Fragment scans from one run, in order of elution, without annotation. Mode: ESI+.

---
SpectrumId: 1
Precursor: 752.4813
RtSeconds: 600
peak_list:
  - Mz: 163.0102
    rel: 68
  - Mz: 216.1469
    rel: 74
  - Mz: 226.9550
    rel: 156
  - Mz: 410.1566
    rel: 66
  - Mz: 414.7647
    rel: 93
  - Mz: 425.3064
    rel: 66
  - Mz: 447.9018
    rel: 87
  - Mz: 470.2717
    rel: 75
  - Mz: 538.3469
    rel: 105
  - Mz: 538.4192
    rel: 66
  - Mz: 563.3581
    rel: 167
  - Mz: 593.3774
    rel: 68
  - Mz: 651.4122
    rel: 68
  - Mz: 669.2099
    rel: 78
  - Mz: 702.2986
    rel: 69
  - Mz: 709.3959
    rel: 123
  - Mz: 712.3912
    rel: 81
  - Mz: 714.4292
    rel: 68
  - Mz: 748.5300
    rel: 111
  - Mz: 749.5161
    rel: 80
  - Mz: 750.5988
    rel: 69
  - Mz: 752.4753
    rel: 1000

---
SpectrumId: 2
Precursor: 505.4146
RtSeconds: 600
peak_list:
  - Mz: 55.9402
    rel: 88
  - Mz: 105.0723
    rel: 83
  - Mz: 116.9951
    rel: 69
  - Mz: 182.0507
    rel: 77
  - Mz: 184.8946
    rel: 88
  - Mz: 282.3178
    rel: 84
  - Mz: 294.1301
    rel: 108
  - Mz: 311.2942
    rel: 1000
  - Mz: 312.2971
    rel: 340
  - Mz: 320.8674
    rel: 118
  - Mz: 324.8061
    rel: 73
  - Mz: 373.0149
    rel: 90
  - Mz: 378.2881
    rel: 79
  - Mz: 417.2369
    rel: 83
  - Mz: 425.0258
    rel: 73
  - Mz: 439.1414
    rel: 71
  - Mz: 502.4843
    rel: 77
  - Mz: 503.3069
    rel: 57

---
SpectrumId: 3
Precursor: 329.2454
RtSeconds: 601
peak_list:
  - Mz: 102.8583
    rel: 54
  - Mz: 123.9369
    rel: 44
  - Mz: 124.1143
    rel: 43
  - Mz: 181.2059
    rel: 45
  - Mz: 192.9429
    rel: 55
  - Mz: 214.9140
    rel: 53
  - Mz: 258.8685
    rel: 42
  - Mz: 267.2661
    rel: 36
  - Mz: 285.0165
    rel: 58
  - Mz: 285.2893
    rel: 88
  - Mz: 285.9985
    rel: 51
  - Mz: 286.2881
    rel: 177
  - Mz: 290.8795
    rel: 49
  - Mz: 304.2992
    rel: 45
  - Mz: 310.3186
    rel: 51
  - Mz: 327.1367
    rel: 31
  - Mz: 327.1930
    rel: 39
  - Mz: 329.2430
    rel: 1000

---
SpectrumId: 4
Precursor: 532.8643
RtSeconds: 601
peak_list:
  - Mz: 175.1488
    rel: 161
  - Mz: 222.1161
    rel: 311
  - Mz: 226.9574
    rel: 300
  - Mz: 291.2021
    rel: 173
  - Mz: 318.7832
    rel: 135
  - Mz: 329.2478
    rel: 277
  - Mz: 366.3756
    rel: 154
  - Mz: 370.2871
    rel: 138
  - Mz: 396.8322
    rel: 181
  - Mz: 465.2150
    rel: 138
  - Mz: 465.2436
    rel: 227
  - Mz: 466.2259
    rel: 138
  - Mz: 472.1082
    rel: 142
  - Mz: 514.4510
    rel: 154
  - Mz: 529.3981
    rel: 946
  - Mz: 530.3221
    rel: 142
  - Mz: 530.3961
    rel: 558
  - Mz: 530.5298
    rel: 108
  - Mz: 532.8596
    rel: 1000

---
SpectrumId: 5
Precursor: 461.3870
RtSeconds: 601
peak_list:
  - Mz: 97.1054
    rel: 78
  - Mz: 171.9839
    rel: 104
  - Mz: 184.8842
    rel: 78
  - Mz: 226.9594
    rel: 82
  - Mz: 239.1455
    rel: 80
  - Mz: 306.3066
    rel: 95
  - Mz: 309.2782
    rel: 93
  - Mz: 311.2952
    rel: 1000
  - Mz: 312.2956
    rel: 335
  - Mz: 313.3037
    rel: 127
  - Mz: 341.2036
    rel: 82
  - Mz: 378.9701
    rel: 84
  - Mz: 397.2301
    rel: 71

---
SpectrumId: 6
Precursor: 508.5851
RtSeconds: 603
peak_list:
  - Mz: 106.0746
    rel: 22
  - Mz: 144.0786
    rel: 27
  - Mz: 188.1035
    rel: 26
  - Mz: 195.1140
    rel: 24
  - Mz: 226.9521
    rel: 39
  - Mz: 242.1873
    rel: 23
  - Mz: 257.3118
    rel: 38
  - Mz: 270.3161
    rel: 29
  - Mz: 311.2922
    rel: 40
  - Mz: 312.3070
    rel: 33
  - Mz: 329.2484
    rel: 23
  - Mz: 336.2664
    rel: 22
  - Mz: 374.2085
    rel: 29
  - Mz: 459.2288
    rel: 24
  - Mz: 498.4975
    rel: 23
  - Mz: 499.8621
    rel: 23
  - Mz: 505.3410
    rel: 37
  - Mz: 506.2820
    rel: 29
  - Mz: 506.4185
    rel: 34
  - Mz: 506.5648
    rel: 36
  - Mz: 506.8151
    rel: 23
  - Mz: 508.5822
    rel: 1000

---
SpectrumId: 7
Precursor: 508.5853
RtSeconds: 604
peak_list:
  - Mz: 158.1004
    rel: 44
  - Mz: 184.8871
    rel: 42
  - Mz: 185.8030
    rel: 40
  - Mz: 207.1427
    rel: 38
  - Mz: 210.1124
    rel: 53
  - Mz: 219.8027
    rel: 52
  - Mz: 226.9492
    rel: 42
  - Mz: 256.2582
    rel: 41
  - Mz: 256.3052
    rel: 55
  - Mz: 257.2573
    rel: 40
  - Mz: 306.9016
    rel: 67
  - Mz: 311.2874
    rel: 40
  - Mz: 374.8707
    rel: 40
  - Mz: 397.2411
    rel: 38
  - Mz: 438.2668
    rel: 48
  - Mz: 464.9872
    rel: 40
  - Mz: 467.7338
    rel: 39
  - Mz: 471.1076
    rel: 39
  - Mz: 492.5823
    rel: 38
  - Mz: 505.0822
    rel: 52
  - Mz: 506.5625
    rel: 59
  - Mz: 508.5817
    rel: 1000

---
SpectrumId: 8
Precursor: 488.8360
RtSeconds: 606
peak_list:
  - Mz: 158.9621
    rel: 68
  - Mz: 216.9302
    rel: 86
  - Mz: 297.2754
    rel: 76
  - Mz: 321.2896
    rel: 82
  - Mz: 352.7964
    rel: 88
  - Mz: 362.2119
    rel: 78
  - Mz: 477.8422
    rel: 84
  - Mz: 485.3504
    rel: 86
  - Mz: 486.3331
    rel: 84
  - Mz: 486.3726
    rel: 78
  - Mz: 486.5027
    rel: 72
  - Mz: 487.3080
    rel: 59
  - Mz: 488.8325
    rel: 1000

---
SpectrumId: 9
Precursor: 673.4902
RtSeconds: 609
peak_list:
  - Mz: 184.8977
    rel: 30
  - Mz: 226.9514
    rel: 64
  - Mz: 263.1353
    rel: 45
  - Mz: 307.2234
    rel: 32
  - Mz: 317.9557
    rel: 38
  - Mz: 335.8169
    rel: 36
  - Mz: 362.1287
    rel: 32
  - Mz: 375.2017
    rel: 41
  - Mz: 378.2070
    rel: 39
  - Mz: 400.9064
    rel: 34
  - Mz: 468.8099
    rel: 30
  - Mz: 472.9041
    rel: 47
  - Mz: 539.3434
    rel: 38
  - Mz: 540.7928
    rel: 51
  - Mz: 556.8679
    rel: 32
  - Mz: 583.8121
    rel: 37
  - Mz: 639.3886
    rel: 34
  - Mz: 670.3669
    rel: 32
  - Mz: 670.8749
    rel: 34
  - Mz: 671.4777
    rel: 42
  - Mz: 671.5270
    rel: 51
  - Mz: 673.4848
    rel: 1000

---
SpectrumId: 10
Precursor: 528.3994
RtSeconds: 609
peak_list:
  - Mz: 107.0957
    rel: 85
  - Mz: 158.9622
    rel: 85
  - Mz: 226.9527
    rel: 55
  - Mz: 235.1303
    rel: 83
  - Mz: 271.1506
    rel: 75
  - Mz: 288.9308
    rel: 100
  - Mz: 308.9072
    rel: 102
  - Mz: 349.1722
    rel: 87
  - Mz: 388.8439
    rel: 71
  - Mz: 390.8716
    rel: 79
  - Mz: 426.0565
    rel: 73
  - Mz: 434.9226
    rel: 77
  - Mz: 478.6825
    rel: 136
  - Mz: 498.9187
    rel: 96
  - Mz: 513.4717
    rel: 73
  - Mz: 524.6011
    rel: 75
  - Mz: 525.3842
    rel: 67
  - Mz: 525.6062
    rel: 319
  - Mz: 526.5381
    rel: 71
  - Mz: 526.8250
    rel: 91
  - Mz: 528.3934
    rel: 1000

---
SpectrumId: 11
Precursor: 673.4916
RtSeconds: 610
peak_list:
  - Mz: 117.0922
    rel: 21
  - Mz: 226.9491
    rel: 21
  - Mz: 253.8687
    rel: 21
  - Mz: 263.1292
    rel: 21
  - Mz: 313.2781
    rel: 21
  - Mz: 319.1532
    rel: 20
  - Mz: 331.1759
    rel: 20
  - Mz: 333.1601
    rel: 23
  - Mz: 375.2947
    rel: 22
  - Mz: 401.9288
    rel: 21
  - Mz: 405.3467
    rel: 26
  - Mz: 466.5488
    rel: 30
  - Mz: 469.7936
    rel: 20
  - Mz: 583.9812
    rel: 25
  - Mz: 595.4359
    rel: 22
  - Mz: 610.8820
    rel: 24
  - Mz: 611.4133
    rel: 20
  - Mz: 663.9185
    rel: 21
  - Mz: 670.3753
    rel: 36
  - Mz: 671.4332
    rel: 44
  - Mz: 671.4812
    rel: 60
  - Mz: 673.4869
    rel: 1000

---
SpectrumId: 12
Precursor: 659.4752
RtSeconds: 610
peak_list:
  - Mz: 100.0857
    rel: 64
  - Mz: 137.0797
    rel: 56
  - Mz: 236.1481
    rel: 66
  - Mz: 331.1360
    rel: 56
  - Mz: 362.9136
    rel: 51
  - Mz: 404.2448
    rel: 50
  - Mz: 423.2558
    rel: 51
  - Mz: 424.5056
    rel: 50
  - Mz: 524.8351
    rel: 103
  - Mz: 550.7703
    rel: 56
  - Mz: 582.3182
    rel: 53
  - Mz: 592.8792
    rel: 51
  - Mz: 605.8501
    rel: 57
  - Mz: 607.4041
    rel: 51
  - Mz: 626.3613
    rel: 53
  - Mz: 635.8765
    rel: 57
  - Mz: 643.4725
    rel: 51
  - Mz: 656.4651
    rel: 64
  - Mz: 657.3346
    rel: 51
  - Mz: 657.4511
    rel: 403
  - Mz: 657.5600
    rel: 57
  - Mz: 659.4681
    rel: 1000

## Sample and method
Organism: Cyanobacteria
Mass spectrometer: maXis
Preparation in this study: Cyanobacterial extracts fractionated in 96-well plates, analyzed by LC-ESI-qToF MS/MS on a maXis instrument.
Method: LC-ESI-qToF MS/MS, maXis
Project: Cyanobacteria
